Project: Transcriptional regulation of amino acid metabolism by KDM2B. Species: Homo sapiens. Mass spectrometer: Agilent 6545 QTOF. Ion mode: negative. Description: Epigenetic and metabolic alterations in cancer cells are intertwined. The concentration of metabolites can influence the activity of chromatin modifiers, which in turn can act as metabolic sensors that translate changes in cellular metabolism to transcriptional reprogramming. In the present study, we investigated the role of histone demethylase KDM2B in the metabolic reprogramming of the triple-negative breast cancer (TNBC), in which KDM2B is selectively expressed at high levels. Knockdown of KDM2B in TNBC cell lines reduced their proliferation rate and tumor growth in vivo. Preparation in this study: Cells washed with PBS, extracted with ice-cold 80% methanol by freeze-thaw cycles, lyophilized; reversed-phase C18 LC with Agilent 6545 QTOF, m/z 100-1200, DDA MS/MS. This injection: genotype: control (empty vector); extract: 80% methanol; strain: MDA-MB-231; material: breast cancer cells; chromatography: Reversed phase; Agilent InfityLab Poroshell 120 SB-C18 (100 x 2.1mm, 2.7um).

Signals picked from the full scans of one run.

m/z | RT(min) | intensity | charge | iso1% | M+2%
213.8886 | 1.84 | 4.5e4 | - | - | -
500.1194 | 1.85 | 2.2e5 | 1 | 23 | -
566.1074 | 1.85 | 1.8e5 | 1 | 18 | -
232.0822 | 1.85 | 6.4e4 | - | - | -
526.0890 | 1.86 | 2.4e5 | 1 | 17 | 33
115.0193 | 1.86 | 1.1e5 | - | - | -
504.1074 | 1.86 | 9.6e4 | 1 | 23 | -
113.9876 | 1.86 | 8.7e4 | - | - | -
646.0744 | 1.86 | 8.5e4 | - | - | -
160.8408 | 1.86 | 6.9e4 | - | - | -
558.0986 | 1.86 | 6.6e4 | 1 | 26 | -
937.2691 | 1.86 | 5.2e4 | 1 | 43 | -
326.0654 | 1.86 | 5.2e4 | - | - | -
203.0338 | 1.86 | 4.8e4 | - | - | -
154.0611 | 1.86 | 4.7e4 | - | - | -
975.1279 | 1.86 | 3.8e4 | - | - | -
310.0962 | 1.87 | 2.1e5 | - | - | -
348.0474 | 1.87 | 1.2e5 | - | - | -
388.0660 | 1.87 | 7.5e4 | - | - | -
400.0794 | 1.87 | 7.5e4 | - | - | -
604.9054 | 1.87 | 5.5e4 | - | - | -
235.9260 | 1.87 | 4.9e4 | - | - | -
104.0339 | 1.87 | 4.3e4 | - | - | -
350.0440 | 1.87 | 3.7e4 | - | - | -
144.0338 | 1.88 | 7.9e4 | - | - | -
267.0660 | 1.88 | 7.6e4 | - | - | -
188.0921 | 1.89 | 3.0e5 | - | - | -
288.1200 | 1.89 | 1.5e5 | - | - | -
240.0486 | 1.89 | 1.4e5 | - | - | -
264.0104 | 1.89 | 1.2e5 | - | - | -
200.0557 | 1.89 | 1.1e5 | - | - | -
466.0514 | 1.89 | 1.1e5 | - | - | -
421.1032 | 1.89 | 5.3e4 | - | - | -
438.1191 | 1.89 | 4.3e4 | - | - | -
680.1124 | 1.89 | 3.5e4 | - | - | -
424.0838 | 1.91 | 2.9e5 | 1 | 18 | -
337.0188 | 1.91 | 1.9e5 | - | - | -
445.0730 | 1.91 | 1.8e5 | - | - | -
441.1135 | 1.91 | 1.6e5 | - | - | -
204.0327 | 1.91 | 1.4e5 | - | - | -
330.0614 | 1.91 | 9.8e4 | - | - | -
619.1542 | 1.91 | 9.6e4 | - | - | -
218.0663 | 1.91 | 8.4e4 | - | - | -
595.0954 | 1.91 | 7.4e4 | - | - | -
427.0253 | 1.91 | 7.3e4 | - | - | -
460.0440 | 1.91 | 6.7e4 | - | - | -
342.0441 | 1.91 | 5.4e4 | - | - | -
127.0001 | 1.91 | 5.1e4 | - | - | -
286.8818 | 1.91 | 4.1e4 | - | - | -
929.0835 | 1.91 | 4.0e4 | - | - | -
446.0643 | 1.91 | 3.8e4 | - | - | -
347.0474 | 1.92 | 1.9e5 | - | - | -
245.0778 | 1.92 | 1.7e5 | - | - | -
292.8712 | 1.92 | 1.6e5 | - | - | -
242.0278 | 1.92 | 1.5e5 | - | - | -
419.1308 | 1.92 | 9.0e4 | - | - | -
593.0424 | 1.92 | 6.6e4 | - | - | -
241.0105 | 1.92 | 5.1e4 | - | - | -
273.9659 | 1.92 | 4.6e4 | - | - | -
244.1299 | 1.92 | 4.2e4 | - | - | -
617.0767 | 1.92 | 4.0e4 | - | - | -
219.0311 | 1.92 | 4.0e4 | - | - | -
459.1036 | 1.92 | 3.8e4 | - | - | -
295.0341 | 1.93 | 2.9e5 | 1 | 12 | -
176.0362 | 1.93 | 2.3e5 | - | - | -
327.9607 | 1.93 | 2.0e5 | - | - | -
126.0188 | 1.93 | 1.8e5 | - | - | -
161.0253 | 1.93 | 1.6e5 | - | - | -
554.1241 | 1.93 | 1.5e5 | 1 | 23 | -
231.0302 | 1.93 | 1.4e5 | - | - | -
94.9935 | 1.93 | 1.2e5 | - | - | -
657.0143 | 1.93 | 1.1e5 | - | - | -
84.9497 | 1.93 | 9.6e4 | - | - | -
440.0394 | 1.93 | 8.4e4 | - | - | -
687.9433 | 1.93 | 6.8e4 | - | - | -
357.0024 | 1.93 | 6.4e4 | - | - | -
234.0598 | 1.93 | 6.3e4 | - | - | -
407.1237 | 1.93 | 5.2e4 | - | - | -
237.0420 | 1.93 | 4.9e4 | - | - | -
678.9950 | 1.93 | 4.8e4 | - | - | -
457.1015 | 1.93 | 4.8e4 | - | - | -
184.9847 | 1.93 | 4.5e4 | - | - | -
276.0336 | 1.93 | 4.4e4 | - | - | -
568.9179 | 1.93 | 3.7e4 | - | - | -
207.0313 | 1.94 | 1.4e5 | - | - | -
186.9965 | 1.94 | 1.1e5 | - | - | -
190.0009 | 1.94 | 8.7e4 | - | - | -
263.0708 | 1.94 | 8.0e4 | - | - | -
581.1092 | 1.94 | 6.4e4 | - | - | -
82.0283 | 1.94 | 4.6e4 | - | - | -
206.0471 | 1.94 | 4.5e4 | - | - | -
201.8013 | 1.95 | 9.8e4 | - | - | -
435.1189 | 1.95 | 9.1e4 | - | - | -
201.9669 | 1.95 | 8.3e4 | - | - | -
211.9959 | 1.95 | 7.9e4 | - | - | -
163.0046 | 1.95 | 7.6e4 | - | - | -
341.0299 | 1.95 | 6.4e4 | - | - | -
227.9597 | 1.95 | 6.0e4 | - | - | -
193.8147 | 1.95 | 5.8e4 | - | - | -
172.0413 | 1.95 | 4.7e4 | - | - | -
